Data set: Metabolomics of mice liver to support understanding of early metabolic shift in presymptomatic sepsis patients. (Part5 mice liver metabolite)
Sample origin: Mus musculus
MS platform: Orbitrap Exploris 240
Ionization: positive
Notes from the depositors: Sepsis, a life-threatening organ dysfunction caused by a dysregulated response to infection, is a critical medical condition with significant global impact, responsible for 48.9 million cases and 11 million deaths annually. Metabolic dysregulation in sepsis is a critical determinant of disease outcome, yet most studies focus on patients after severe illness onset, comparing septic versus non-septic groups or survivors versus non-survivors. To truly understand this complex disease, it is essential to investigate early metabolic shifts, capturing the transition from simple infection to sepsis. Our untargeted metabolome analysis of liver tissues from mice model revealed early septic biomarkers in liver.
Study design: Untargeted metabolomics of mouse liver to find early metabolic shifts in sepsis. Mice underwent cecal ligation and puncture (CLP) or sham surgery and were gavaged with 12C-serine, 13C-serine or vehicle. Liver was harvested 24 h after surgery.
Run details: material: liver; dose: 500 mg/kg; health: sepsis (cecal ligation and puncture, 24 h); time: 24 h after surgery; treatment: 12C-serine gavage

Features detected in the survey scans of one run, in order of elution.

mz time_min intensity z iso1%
363.311 11.21 6.3e5 1 20
659.287 11.21 3.0e5 - -
675.262 11.21 1.2e5 - -
136.990 11.21 7.7e4 - -
187.096 11.21 7.0e4 - -
213.185 11.21 6.8e4 - -
143.107 11.21 5.8e4 - -
776.473 11.22 3.7e5 1 62
512.316 11.22 1.0e5 - -
139.112 11.22 8.8e4 - -
341.266 11.22 8.1e4 - -
85.101 11.22 7.7e4 - -
221.154 11.22 6.9e4 - -
415.211 11.22 6.6e4 - -
336.311 11.23 6.4e5 1 21
503.822 11.23 6.0e5 - -
471.796 11.23 3.3e5 - -
389.306 11.23 9.4e4 - -
249.206 11.23 8.0e4 - -
659.514 11.23 7.4e4 - -
153.127 11.23 6.4e4 - -
624.236 11.24 8.0e4 - -
111.080 11.24 7.0e4 - -
492.363 11.25 9.2e4 - -
291.195 11.25 8.1e4 - -
517.778 11.25 7.7e4 - -
595.372 11.25 7.0e4 - -
732.447 11.26 3.6e5 1 54
631.392 11.26 9.1e4 - -
174.962 11.26 5.8e4 - -
269.247 11.27 3.3e5 - -
470.351 11.27 1.2e5 - -
309.240 11.27 1.1e5 - -
557.348 11.27 1.1e5 - -
255.158 11.27 8.2e4 - -
615.488 11.27 8.1e4 - -
150.112 11.27 6.5e4 - -
246.863 11.28 7.4e4 - -
315.134 11.28 5.9e4 - -
499.901 11.28 5.3e4 - -
315.253 11.29 1.0e5 - -
199.133 11.29 7.0e4 - -
571.461 11.29 6.0e4 - -
688.420 11.30 3.1e5 1 44
556.342 11.30 1.2e5 - -
244.227 11.30 6.3e4 - -
280.263 11.32 2.5e5 - -
601.374 11.32 1.3e5 - -
70.073 11.32 6.9e4 - -
644.395 11.33 2.3e5 1 65
600.368 11.33 1.7e5 - -
127.075 11.33 7.7e4 - -
511.327 11.33 5.9e4 - -
683.294 11.34 6.4e5 1 17
349.237 11.34 1.5e5 - -
426.324 11.34 1.5e5 - -
448.336 11.34 1.1e5 - -
327.078 11.34 8.3e4 - -
135.117 11.34 8.1e4 - -
311.257 11.34 7.6e4 - -
337.932 11.34 6.7e4 - -
452.358 11.35 1.1e5 - -
483.408 11.35 8.9e4 - -
439.381 11.35 7.8e4 - -
183.174 11.35 7.2e4 - -
143.107 11.35 7.2e4 - -
195.101 11.35 6.4e4 - -
503.822 11.36 6.2e5 - -
470.812 11.36 3.1e5 - -
507.793 11.36 2.9e5 - -
521.773 11.36 2.7e5 - -
665.460 11.36 1.3e5 - -
521.829 11.36 6.8e4 - -
790.588 11.37 1.6e5 1 56
287.149 11.37 7.5e4 - -
129.048 11.37 5.9e4 - -
229.143 11.37 5.9e4 - -
285.206 11.37 5.8e4 - -
834.614 11.38 9.9e4 - -
331.889 11.38 7.4e4 - -
518.813 11.38 6.2e4 - -
746.562 11.39 2.9e5 1 45
404.311 11.39 1.2e5 - -
326.147 11.39 6.6e4 - -
479.371 11.40 8.4e4 - -
503.799 11.40 6.7e4 - -
343.296 11.40 6.3e4 - -
535.335 11.40 6.2e4 - -
230.183 11.40 6.1e4 - -
760.460 11.41 1.2e5 - -
187.133 11.41 8.8e4 - -
114.066 11.41 8.3e4 - -
257.190 11.41 7.7e4 - -
174.962 11.41 7.2e4 - -
306.300 11.41 6.0e4 - -
337.272 11.42 7.5e4 - -
361.222 11.42 7.3e4 - -
472.781 11.42 6.8e4 - -
114.055 11.42 6.0e4 - -
702.536 11.44 4.8e5 1 39
